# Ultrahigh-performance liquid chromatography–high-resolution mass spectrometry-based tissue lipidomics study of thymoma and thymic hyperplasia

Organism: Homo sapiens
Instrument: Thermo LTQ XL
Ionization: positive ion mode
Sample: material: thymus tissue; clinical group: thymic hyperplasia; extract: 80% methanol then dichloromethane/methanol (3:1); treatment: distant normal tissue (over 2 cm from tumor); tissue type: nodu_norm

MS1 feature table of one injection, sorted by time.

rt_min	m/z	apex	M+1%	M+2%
10.92	197.157	4.3e3	-	-
10.92	431.383	3.3e3	-	-
10.92	904.586	2.9e3	-	-
10.94	413.785	3.8e3	-	-
10.94	265.144	3.1e3	-	-
10.94	872.568	2.8e3	-	-
10.96	654.566	3.2e4	36	9
10.96	429.367	4.0e3	-	-
10.96	764.637	2.8e3	-	-
10.98	626.534	2.2e4	37	-
10.98	198.268	9.3e3	-	-
10.98	813.673	8.7e3	-	-
10.98	200.139	6.6e3	-	-
10.98	787.658	5.9e3	-	-
10.98	146.081	2.8e3	-	-
10.98	380.316	2.7e3	-	-
10.99	791.624	2.3e4	-	-
10.99	788.594	1.8e4	28	-
10.99	788.659	1.3e4	-	-
10.99	429.419	1.2e4	-	-
10.99	592.565	8.9e3	43	-
10.99	789.647	8.2e3	-	-
10.99	788.571	7.7e3	55	-
10.99	789.590	7.2e3	-	-
10.99	158.118	2.7e3	-	-
11.01	385.359	3.8e3	-	-
11.03	442.399	6.0e3	-	-
11.03	146.117	4.0e3	-	-
11.03	286.238	2.9e3	-	-
11.04	785.653	4.4e4	37	-
11.04	339.336	2.9e3	-	-
11.04	384.401	2.7e3	-	-
11.08	102.125	9.4e3	-	-
11.08	384.376	2.9e3	-	-
11.10	338.329	6.0e3	-	-
11.10	256.176	4.4e3	-	-
11.10	338.324	4.2e3	-	-
11.11	384.335	1.4e4	-	-
11.13	198.272	8.2e3	-	-
11.13	273.494	3.7e3	-	-
11.15	236.113	7.7e3	-	-
11.18	384.328	5.7e3	-	-
11.18	702.562	3.1e3	-	-
11.20	644.597	3.5e3	-	-
11.22	810.609	3.5e3	-	-
11.27	198.268	8.4e3	-	-
11.27	428.392	3.4e3	-	-
11.29	816.636	6.9e3	-	-
11.29	628.550	5.2e3	52	-
11.29	151.062	3.6e3	-	-
11.32	182.165	6.4e3	-	-
11.32	385.339	4.5e3	-	-
11.32	788.662	3.5e3	-	-
11.34	754.574	3.7e4	37	-
11.34	600.519	4.2e3	-	-
11.36	200.140	5.7e3	-	-
11.36	333.334	3.0e3	-	-
11.36	346.906	2.7e3	-	-
11.37	787.616	2.8e3	-	-
11.39	384.334	1.5e4	-	-
11.39	384.337	1.3e4	-	-
11.39	429.419	1.2e4	27	-
11.39	429.391	1.1e4	23	-
11.39	143.154	2.7e3	-	-
11.41	129.102	4.0e3	-	-
11.41	429.435	3.5e3	-	-
11.41	385.361	3.2e3	-	-
11.41	429.366	2.7e3	-	-
11.43	105.069	2.7e3	-	-
11.44	429.427	6.5e3	-	-
11.44	756.580	3.6e3	-	-
11.44	966.210	3.2e3	-	-
11.44	430.396	2.9e3	-	-
11.46	627.537	5.6e3	-	-
11.46	966.199	2.9e3	-	-
11.50	673.479	3.6e3	-	-
11.50	384.399	3.1e3	-	-
11.51	657.505	3.1e3	63	-
11.51	761.597	2.8e3	-	-
11.53	681.585	2.7e4	21	-
11.53	152.071	4.8e3	-	-
11.53	384.371	4.2e3	-	-
11.55	565.565	9.6e3	30	-
11.55	198.270	8.2e3	-	-
11.55	385.340	4.8e3	-	-
11.55	384.320	4.4e3	-	-
11.55	145.017	3.0e3	-	-
11.55	674.483	3.0e3	-	-
11.55	429.367	2.8e3	-	-
11.57	131.118	4.8e3	-	-
11.58	610.623	8.0e3	42	-
11.58	772.583	4.4e3	62	-
11.58	384.374	4.2e3	-	-
11.58	429.437	3.9e3	-	-
11.58	384.380	2.8e3	-	-
11.60	430.420	3.1e3	-	-
11.62	385.341	3.3e3	-	-
11.64	110.060	5.3e3	-	-
11.64	663.452	3.5e3	-	-
11.64	172.153	2.9e3	-	-
11.65	716.557	7.7e3	41	-
11.65	218.060	2.8e3	-	-
11.67	384.327	3.8e3	-	-
11.67	800.538	2.8e3	-	-
11.69	760.596	3.7e3	-	-
11.71	429.375	4.3e3	-	-
11.71	178.159	3.6e3	-	-
11.72	200.136	5.8e3	-	-
11.72	756.632	3.6e3	-	-
11.72	334.112	2.7e3	-	-
11.74	338.329	6.0e3	-	-
11.74	384.935	4.8e3	-	-
11.74	708.602	4.0e3	-	-
11.74	516.425	3.0e3	-	-
11.74	113.071	3.0e3	-	-
11.74	776.614	3.0e3	-	-
11.76	429.417	1.5e4	-	-
11.76	384.337	1.4e4	-	-
11.76	385.361	3.9e3	-	-
11.76	430.395	3.2e3	-	-
11.78	114.091	1.1e4	-	-
11.78	139.058	2.8e3	-	-
11.79	338.334	4.4e3	-	-
11.79	755.587	3.9e3	-	-
11.79	212.150	2.9e3	-	-
11.81	429.393	1.5e4	-	-
11.83	161.071	3.2e3	-	-
11.83	294.982	3.0e3	-	-
11.83	966.138	2.8e3	-	-
11.83	130.122	2.7e3	-	-
11.85	102.126	9.6e3	-	-
11.85	200.142	4.9e3	-	-
11.87	198.274	7.4e3	-	-
11.87	126.055	5.3e3	-	-
11.87	209.097	2.9e3	-	-
11.90	429.366	3.2e3	-	-
11.90	471.452	2.7e3	-	-
11.92	385.339	3.3e3	-	-
11.92	812.616	3.2e3	-	-
11.94	139.123	6.1e3	-	-
11.94	200.138	4.9e3	-	-
11.94	384.330	4.0e3	-	-
11.97	384.364	4.6e3	-	-
11.99	761.651	3.3e3	52	-
11.99	436.349	2.8e3	-	-
12.01	198.275	7.7e3	-	-
12.06	815.647	3.6e3	-	-
12.06	831.547	3.0e3	-	-
12.08	384.337	1.8e4	-	-
12.08	429.419	1.2e4	24	-
12.08	800.545	3.6e3	-	-
12.08	385.362	3.4e3	-	-
12.08	673.479	3.3e3	-	-
12.08	763.614	2.8e3	-	-
12.08	168.123	2.8e3	-	-
12.10	236.114	3.8e3	-	-
12.10	142.026	2.8e3	-	-
12.11	429.395	1.1e4	-	-
12.13	116.107	9.3e3	-	-
12.13	746.603	6.1e3	-	-
12.13	270.207	3.7e3	-	-
12.15	200.137	5.5e3	-	-
12.15	384.330	5.1e3	-	-
12.17	428.387	3.0e3	-	-
12.18	324.217	7.7e3	-	-
12.20	384.368	4.3e3	-	-
12.20	782.596	3.4e3	-	-
12.22	780.589	2.8e4	-	-
12.22	171.992	6.7e3	-	-
12.22	384.323	3.7e3	-	-
12.24	429.374	5.6e3	-	-
12.24	831.694	5.3e3	54	-
12.24	429.377	4.9e3	-	-
12.24	385.343	4.8e3	-	-
12.25	762.217	3.2e3	-	-
12.27	124.039	3.1e3	-	-
12.27	516.425	2.7e3	-	-
12.29	781.593	1.4e4	-	-
12.29	259.966	6.1e3	-	-
12.29	193.974	4.2e3	-	-
12.33	699.501	5.9e3	-	-
12.34	181.101	2.8e3	-	-
12.40	772.621	3.8e4	46	11
12.40	773.650	8.7e3	52	-
12.40	198.270	7.4e3	-	-
12.40	453.387	3.2e3	-	-
12.41	699.495	7.6e3	40	-
12.41	401.375	4.7e3	-	-
12.43	136.061	2.9e3	-	-
12.45	198.273	8.0e3	-	-
12.45	384.327	5.9e3	-	-
12.45	385.339	3.6e3	-	-
12.45	966.095	2.8e3	-	-
12.45	429.438	2.7e3	-	-
12.47	683.520	6.5e3	50	-
12.47	780.632	2.7e3	-	-
12.50	152.071	3.7e3	-	-
12.52	130.159	2.8e4	-	-
12.56	187.126	1.5e4	-	-
12.56	725.510	8.4e3	-	-
12.56	802.629	4.6e3	-	-
12.57	429.393	1.1e4	24	-
12.57	709.534	6.9e3	48	-
12.57	429.368	4.9e3	-	-
12.57	786.611	3.3e3	-	-
12.57	548.408	2.7e3	-	-
12.59	198.274	7.4e3	-	-
12.59	200.142	5.5e3	-	-
12.59	758.627	3.3e3	-	-
12.61	730.596	3.3e3	54	-
12.65	734.619	1.0e4	-	-
12.65	844.685	6.4e3	44	-
12.65	429.373	4.4e3	-	-
12.65	966.083	2.8e3	-	-
12.66	338.331	7.1e3	31	-
12.66	237.112	5.1e3	-	-
12.66	231.971	5.0e3	-	-
12.66	726.513	3.6e3	-	-
12.68	799.666	1.1e4	-	-
12.70	429.433	4.3e3	-	-
12.73	428.391	3.3e3	-	-
12.75	800.671	5.0e3	-	-
12.75	338.321	3.0e3	-	-
12.75	133.105	2.7e3	-	-
12.77	200.138	5.6e3	-	-
12.77	690.602	4.1e3	-	-
12.77	429.356	3.4e3	-	-
12.79	429.417	1.9e4	17	-
12.79	384.357	1.5e4	-	-
12.79	748.620	1.3e4	51	-
12.79	430.399	3.8e3	-	-
12.82	384.336	1.3e4	-	-
12.82	662.571	1.1e4	43	-
12.82	198.274	7.9e3	-	-
12.82	729.584	3.7e3	-	-
12.84	174.055	3.4e3	-	-
12.84	314.269	2.9e3	-	-
12.86	756.612	9.0e3	-	-
12.86	698.591	5.0e3	59	-
12.86	192.138	2.7e3	-	-
12.88	109.076	8.1e3	-	-
12.88	728.579	7.3e3	-	-
12.88	429.351	4.7e3	-	-
12.88	139.050	4.6e3	-	-
12.88	726.634	4.3e3	-	-
12.88	151.096	3.7e3	-	-
12.88	760.227	3.6e3	-	-
12.88	436.349	2.9e3	-	-
12.89	429.397	1.4e4	-	-
12.89	617.510	8.5e3	-	-
12.89	338.334	3.4e3	-	-
12.89	800.541	3.2e3	-	-
12.91	640.587	2.8e4	-	-
12.91	726.622	6.9e3	57	-
12.91	200.135	6.3e3	-	-
12.91	757.615	6.1e3	-	-
12.91	494.528	4.2e3	-	-
12.91	235.181	3.1e3	-	-
12.93	385.339	5.2e3	-	-
12.95	633.484	4.7e3	43	-
12.95	273.494	3.5e3	-	-
12.95	618.513	3.0e3	-	-
12.95	142.026	2.8e3	-	-
12.96	774.636	1.3e4	47	-
12.96	429.360	3.4e3	-	-
13.00	115.123	4.0e4	-	-
13.00	641.590	1.3e4	-	-
13.00	157.134	8.7e3	-	-
13.00	141.114	4.7e3	-	-
13.02	429.421	9.3e3	-	-
13.02	344.228	2.9e3	-	-
13.03	198.275	8.2e3	-	-
13.03	200.139	5.2e3	-	-
13.05	338.331	5.0e3	-	-
13.05	384.366	4.0e3	40	-
13.05	759.231	2.9e3	-	-
13.07	667.605	7.3e3	22	-
13.07	659.499	2.9e3	-	-
13.09	643.526	4.7e3	-	-
13.09	409.017	3.9e3	-	-
13.11	429.366	4.4e3	-	-
13.12	666.602	1.9e4	-	-
13.14	752.638	3.0e3	-	-
13.16	158.118	3.2e3	-	-
13.16	704.559	3.1e3	47	-
13.18	272.223	4.3e3	-	-
13.19	780.589	1.2e4	45	-
13.19	385.359	4.0e3	-	-
13.23	338.334	5.5e3	38	-
13.27	384.331	6.5e3	-	-
13.27	138.091	5.8e3	-	-
13.27	168.123	5.0e3	-	-
13.27	829.694	3.5e3	-	-
13.27	709.529	3.4e3	-	-
13.27	428.384	3.0e3	-	-
13.28	225.149	7.4e3	-	-
13.30	429.418	1.2e4	-	-
13.30	429.431	4.7e3	-	-
13.30	209.154	3.3e3	-	-
13.32	828.690	4.5e3	-	-
13.32	966.067	3.0e3	-	-
13.34	578.586	1.2e4	45	-
13.34	161.107	2.7e3	-	-
13.35	384.336	1.1e4	36	-
13.35	429.393	1.1e4	-	-
13.35	144.102	5.6e3	-	-
13.37	209.097	3.7e3	-	-
13.37	146.117	2.8e3	-	-
13.37	105.042	2.7e3	-	-
13.41	198.277	7.2e3	-	-
13.41	200.143	5.7e3	-	-
13.41	338.328	4.6e3	-	-
13.41	385.340	4.5e3	-	-
13.41	384.365	4.4e3	-	-
13.41	111.055	3.2e3	-	-
13.41	196.154	2.7e3	-	-
13.42	437.344	9.3e3	-	-
13.42	161.071	4.5e3	-	-
13.44	338.324	4.4e3	-	-
13.51	802.675	4.3e3	45	-
13.58	429.362	2.8e3	-	-
13.60	198.270	8.1e3	-	-
13.62	100.075	4.2e3	-	-
13.62	152.071	3.9e3	-	-
13.62	151.096	3.1e3	-	-
13.64	429.367	6.2e3	-	-
13.67	198.267	7.5e3	-	-
13.67	383.399	3.5e3	-	-
13.67	117.146	2.7e3	-	-
13.71	274.018	4.2e3	-	-
13.71	430.395	3.2e3	-	-
13.71	782.605	3.1e3	-	-
13.72	385.342	5.1e3	-	-
13.72	384.326	4.7e3	-	-
13.76	429.425	6.8e3	-	-
13.76	813.719	4.5e3	57	-
13.76	212.150	4.1e3	-	-
13.78	384.335	1.7e4	-	-
13.78	429.361	5.4e3	-	-
13.78	813.648	3.8e3	60	-
13.78	121.124	3.2e3	-	-
13.79	384.373	4.6e3	-	-
13.79	883.646	4.6e3	36	-
13.79	146.117	3.1e3	-	-
13.81	383.335	3.6e3	-	-
13.81	296.186	2.8e3	-	-
13.81	384.309	2.8e3	-	-
13.81	102.133	2.7e3	-	-
13.83	436.349	3.5e3	-	-
13.83	618.290	2.7e3	-	-
13.85	200.140	7.1e3	-	-
13.85	426.321	3.3e3	-	-
13.85	789.632	3.1e3	-	-
13.86	457.399	7.7e3	-	-
13.86	429.429	6.7e3	-	-
13.86	221.060	6.0e3	-	-
13.88	704.581	1.7e4	-	-
13.88	756.589	1.6e4	-	-
13.90	826.676	1.2e4	39	-
13.90	198.266	9.5e3	-	-
13.90	152.071	4.4e3	-	-
13.90	431.419	3.6e3	-	-
13.90	639.638	3.6e3	-	-
13.90	752.565	2.9e3	-	-
13.92	594.582	3.9e4	33	-
13.92	338.330	1.1e4	-	-
13.92	338.322	4.7e3	-	-
13.92	102.125	3.5e3	-	-
13.92	432.414	2.9e3	-	-
13.93	422.303	3.9e4	-	-
13.93	384.335	2.0e4	-	-
13.93	429.391	1.2e4	32	-
13.93	757.592	7.1e3	33	-
13.93	728.569	3.1e3	-	-
13.93	121.125	3.0e3	-	-
13.93	387.357	2.9e3	-	-
13.93	190.106	2.8e3	-	-
13.93	946.719	2.8e3	-	-
13.95	429.396	1.9e4	21	-
13.95	790.631	1.6e4	42	-
13.95	691.670	9.7e3	65	-
13.95	572.441	5.6e3	-	-
13.95	857.632	4.9e3	-	-
13.95	809.649	4.1e3	66	-
13.95	629.601	3.2e3	-	-
13.95	578.593	3.0e3	-	-
13.97	730.593	3.1e4	-	-
13.97	384.356	2.2e4	-	-
13.97	705.584	8.9e3	-	-
13.97	732.593	4.3e3	-	-
13.97	384.380	3.8e3	-	-
13.97	429.442	3.5e3	-	-
13.97	966.091	3.5e3	-	-
13.97	384.391	3.4e3	-	-
13.97	618.300	3.0e3	-	-
13.97	751.527	2.7e3	-	-
13.98	431.411	3.5e4	-	-
13.98	758.628	2.4e4	56	12
13.98	429.377	7.7e3	-	-
13.98	768.689	7.5e3	36	-
